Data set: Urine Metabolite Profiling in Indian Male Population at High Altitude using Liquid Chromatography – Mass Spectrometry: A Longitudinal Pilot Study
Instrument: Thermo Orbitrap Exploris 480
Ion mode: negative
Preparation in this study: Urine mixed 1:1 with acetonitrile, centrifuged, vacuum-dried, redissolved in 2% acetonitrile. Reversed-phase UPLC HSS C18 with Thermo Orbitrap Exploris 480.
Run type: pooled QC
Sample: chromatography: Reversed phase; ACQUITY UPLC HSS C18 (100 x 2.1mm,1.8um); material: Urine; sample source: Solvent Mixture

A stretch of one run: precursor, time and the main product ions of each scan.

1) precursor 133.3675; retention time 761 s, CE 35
#m/z	intensité (%)
87.045	25.8
115.920	100.0

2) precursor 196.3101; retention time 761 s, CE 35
#m/z	intensité (%)
86.007	9.0
87.003	36.0
128.035	4.1
151.060	3.0
152.895	2.9
153.092	2.9
158.846	2.0
160.841	100.0
161.842	2.1

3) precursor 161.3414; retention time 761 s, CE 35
#m/z	intensité (%)
57.034	72.6
59.014	78.8
73.029	56.2
99.045	100.0

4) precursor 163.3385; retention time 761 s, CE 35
#m/z	intensité (%)
118.992	100.0
120.045	35.9
136.040	20.9

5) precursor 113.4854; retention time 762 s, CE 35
#m/z	intensité (%)
68.996	100.0

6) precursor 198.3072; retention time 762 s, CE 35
#m/z	intensité (%)
74.024	4.3
123.902	3.4
153.900	3.9
155.107	2.3
160.842	37.6
162.839	100.0

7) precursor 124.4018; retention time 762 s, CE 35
#m/z	intensité (%)
96.960	100.0

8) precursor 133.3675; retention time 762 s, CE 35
#m/z	intensité (%)
62.009	34.6
87.045	40.3
115.920	100.0

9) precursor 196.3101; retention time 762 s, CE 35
#m/z	intensité (%)
86.007	6.4
87.003	29.6
128.035	3.3
151.061	3.5
153.092	2.5
158.846	2.2
160.842	100.0
161.842	2.5

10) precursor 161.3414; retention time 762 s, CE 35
#m/z	intensité (%)
57.034	68.8
59.014	55.0
99.045	100.0
101.024	43.4
125.873	34.4

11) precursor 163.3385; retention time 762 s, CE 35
#m/z	intensité (%)
118.992	100.0
120.045	20.8
136.040	11.5

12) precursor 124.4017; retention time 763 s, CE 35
#m/z	intensité (%)
96.960	100.0

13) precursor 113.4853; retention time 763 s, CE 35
#m/z	intensité (%)
68.996	100.0

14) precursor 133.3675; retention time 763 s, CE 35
#m/z	intensité (%)
62.009	61.6
115.920	100.0

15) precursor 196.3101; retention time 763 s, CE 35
#m/z	intensité (%)
86.007	7.8
87.003	28.1
128.035	2.6
151.061	3.4
153.092	3.6
158.846	2.1
160.842	100.0
161.842	2.2

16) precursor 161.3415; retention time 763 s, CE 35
#m/z	intensité (%)
57.034	50.7
85.029	53.3
99.045	100.0

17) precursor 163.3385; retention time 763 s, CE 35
#m/z	intensité (%)
118.992	100.0
120.045	27.6
136.040	15.2

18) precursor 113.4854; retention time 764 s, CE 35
#m/z	intensité (%)
68.996	100.0

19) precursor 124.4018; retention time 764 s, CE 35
#m/z	intensité (%)
96.960	100.0

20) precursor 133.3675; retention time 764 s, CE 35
#m/z	intensité (%)
71.014	36.5
87.045	48.5
100.933	34.3
115.920	100.0

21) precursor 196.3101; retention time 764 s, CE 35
#m/z	intensité (%)
86.007	7.9
87.003	28.9
128.035	3.3
151.061	2.2
153.091	2.6
160.842	100.0
161.842	2.6

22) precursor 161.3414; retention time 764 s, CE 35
#m/z	intensité (%)
57.034	47.2
57.042	29.0
59.014	36.6
67.084	29.3
71.014	32.2
99.045	100.0
101.024	39.7
131.035	30.3

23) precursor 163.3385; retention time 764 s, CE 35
#m/z	intensité (%)
76.052	12.9
83.110	12.7
118.992	100.0
120.045	28.8
127.870	14.8
152.197	13.1

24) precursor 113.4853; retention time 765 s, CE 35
#m/z	intensité (%)
68.996	100.0

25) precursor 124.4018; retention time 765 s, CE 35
#m/z	intensité (%)
96.960	100.0

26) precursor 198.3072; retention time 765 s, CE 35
#m/z	intensité (%)
61.988	4.0
74.025	5.0
123.902	3.9
137.097	2.1
153.899	3.2
155.107	3.5
160.842	37.8
162.839	100.0

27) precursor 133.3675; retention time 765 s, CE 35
#m/z	intensité (%)
59.014	38.3
62.009	40.0
87.045	31.8
89.024	30.2
115.920	100.0

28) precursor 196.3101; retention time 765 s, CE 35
#m/z	intensité (%)
86.007	11.0
87.003	39.7
128.035	4.4
151.061	2.7
153.092	3.5
160.842	100.0
161.842	2.3

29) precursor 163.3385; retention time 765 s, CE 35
#m/z	intensité (%)
118.992	100.0
120.045	28.2
136.040	12.5

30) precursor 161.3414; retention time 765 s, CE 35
#m/z	intensité (%)
57.034	79.8
99.045	100.0
101.024	50.6

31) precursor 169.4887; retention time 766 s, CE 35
#m/z	intensité (%)
56.087	8.1
73.087	8.4
85.029	59.4
109.861	9.0
124.885	100.0
126.881	28.9

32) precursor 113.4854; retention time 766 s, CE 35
#m/z	intensité (%)
68.996	100.0

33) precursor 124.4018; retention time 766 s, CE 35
#m/z	intensité (%)
96.960	100.0

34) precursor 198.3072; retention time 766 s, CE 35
#m/z	intensité (%)
61.988	3.2
74.025	2.3
123.902	2.7
153.900	3.0
155.107	3.3
160.841	36.0
162.839	100.0

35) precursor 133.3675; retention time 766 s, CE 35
#m/z	intensité (%)
87.045	42.0
115.920	100.0

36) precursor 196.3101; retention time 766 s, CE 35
#m/z	intensité (%)
86.007	7.4
87.003	40.3
128.035	3.7
151.061	3.2
153.092	3.6
160.842	100.0

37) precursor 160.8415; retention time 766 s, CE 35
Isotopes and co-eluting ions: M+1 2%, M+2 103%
#m/z	intensité (%)
46.926	0.7
57.034	1.5
59.014	1.2
99.045	1.0
101.024	1.0
160.842	100.0

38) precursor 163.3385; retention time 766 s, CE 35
#m/z	intensité (%)
98.098	13.5
118.992	100.0
120.045	39.6

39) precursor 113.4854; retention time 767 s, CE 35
#m/z	intensité (%)
68.996	100.0

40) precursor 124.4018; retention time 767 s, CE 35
#m/z	intensité (%)
96.960	100.0
